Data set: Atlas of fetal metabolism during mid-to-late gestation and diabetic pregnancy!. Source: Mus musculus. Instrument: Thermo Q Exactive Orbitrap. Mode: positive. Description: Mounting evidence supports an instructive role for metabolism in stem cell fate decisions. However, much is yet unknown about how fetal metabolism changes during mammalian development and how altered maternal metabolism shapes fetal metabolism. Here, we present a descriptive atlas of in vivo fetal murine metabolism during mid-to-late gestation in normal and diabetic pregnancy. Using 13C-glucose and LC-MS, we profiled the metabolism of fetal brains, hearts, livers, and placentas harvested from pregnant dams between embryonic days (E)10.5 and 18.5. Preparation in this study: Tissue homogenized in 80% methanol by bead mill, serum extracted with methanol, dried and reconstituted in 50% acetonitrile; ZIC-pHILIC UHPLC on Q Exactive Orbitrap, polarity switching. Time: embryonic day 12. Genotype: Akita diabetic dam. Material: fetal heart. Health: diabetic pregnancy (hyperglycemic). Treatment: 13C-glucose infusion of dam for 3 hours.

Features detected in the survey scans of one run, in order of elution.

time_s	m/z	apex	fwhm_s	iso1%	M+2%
1184	216.9091	1.3e4	41	-	-
1184	438.7500	1.0e4	37	-	-
1184	520.6929	8.5e3	24	-	-
1184	252.8408	7.1e3	17	-	-
1184	187.1324	6.8e3	41	-	-
1187	172.9192	3.1e4	38	-	-
1187	250.8428	2.7e4	38	-	-
1187	316.8146	2.0e4	31	-	-
1187	356.8032	1.6e4	37	-	-
1187	212.8516	1.2e4	38	-	-
1187	402.7814	1.0e4	30	-	-
1187	236.8630	7.7e3	24	-	-
1187	325.1426	6.8e3	239	-	-
1187	256.8622	6.5e3	27	-	-
1187	358.8011	5.1e3	14	-	-
1191	194.8767	3.0e4	41	-	-
1191	152.9199	2.2e4	41	-	-
1191	137.9801	2.0e4	90	-	-
1191	274.8578	1.8e4	28	-	-
1191	174.8957	1.3e4	44	-	-
1191	422.7754	1.2e4	24	-	-
1191	212.9115	1.0e4	24	-	-
1191	371.9884	9.4e3	41	-	-
1191	282.8803	7.4e3	21	-	-
1191	250.8964	6.9e3	14	-	-
1191	461.1373	6.4e3	21	-	-
1194	212.0110	3.6e4	24	-	-
1194	218.8911	2.9e4	31	-	-
1194	238.8907	2.9e4	31	-	-
1194	196.8779	1.5e4	25	-	-
1194	516.8424	1.1e4	21	-	-
1194	220.8893	9.7e3	21	-	-
1194	304.8621	8.5e3	21	-	-
1194	360.8284	8.0e3	34	-	-
1194	504.7196	7.5e3	27	-	-
1194	235.9027	7.2e3	34	-	-
1194	198.8984	6.4e3	27	-	-
1194	316.8676	6.1e3	17	-	-
1194	154.9177	5.6e3	27	-	-
1194	159.1491	5.4e3	79	-	-
1194	290.2681	5.1e3	49	-	-
1194	226.1796	4.6e3	21	-	-
1194	128.0818	4.4e3	86	-	-
1197	209.0686	6.3e4	79	9	-
1197	234.8694	3.5e4	25	-	-
1197	153.9575	2.4e4	82	-	-
1197	300.8407	2.1e4	25	-	-
1197	258.8837	1.9e4	25	-	-
1197	142.0263	1.8e4	65	-	-
1197	157.9793	1.0e4	82	-	-
1197	312.0249	9.6e3	38	-	-
1197	406.8014	9.3e3	17	-	-
1197	182.9488	8.6e3	28	-	-
1197	235.9566	7.6e3	32	-	-
1197	412.8473	6.3e3	17	-	-
1197	344.8545	6.3e3	14	-	-
1197	306.0078	6.0e3	21	-	-
1197	393.9702	5.9e3	14	-	-
1197	103.0869	5.1e3	49	-	-
1197	213.0640	4.6e3	66	-	-
1201	156.9453	3.8e4	35	-	-
1201	272.0323	3.1e4	35	-	-
1201	178.9027	3.1e4	35	-	-
1201	136.9461	2.1e4	32	-	-
1201	219.9290	1.8e4	32	-	-
1201	158.9218	1.6e4	35	-	-
1201	200.9351	1.4e4	31	-	-
1201	500.8685	1.2e4	35	-	-
1201	266.9065	1.2e4	35	-	-
1201	244.9247	1.2e4	31	-	-
1201	234.9223	1.1e4	35	-	-
1201	196.9377	1.0e4	31	-	-
1201	112.9314	9.2e3	65	-	-
1201	350.8473	9.0e3	21	-	-
1201	211.9569	8.7e3	31	-	-
1201	235.1170	8.1e3	247	-	-
1201	278.9120	7.9e3	24	-	-
1201	152.9234	7.6e3	18	-	-
1201	228.9097	7.4e3	28	-	-
1201	300.8938	6.9e3	28	-	-
1201	200.2007	5.7e3	58	-	-
1201	289.9333	5.3e3	31	-	-
1201	356.8886	5.3e3	18	-	-
1201	226.1072	5.1e3	35	-	-
1201	218.0420	4.8e3	32	-	-
1201	331.0012	4.8e3	45	-	-
1201	362.8548	4.5e3	18	-	-
1204	218.8953	4.1e4	41	-	-
1204	202.9176	3.3e4	31	-	-
1204	222.9168	2.7e4	28	-	-
1204	250.8911	2.2e4	28	-	-
1204	284.8666	1.8e4	31	-	-
1204	242.9097	1.7e4	31	-	-
1204	180.9038	1.6e4	31	-	-
1204	228.0063	1.5e4	32	-	-
1204	356.0144	1.1e4	31	-	-
1204	308.8813	1.1e4	35	-	-
1204	312.8911	1.1e4	38	-	-
1204	296.8846	9.9e3	24	-	-
1204	204.9153	8.6e3	21	-	-
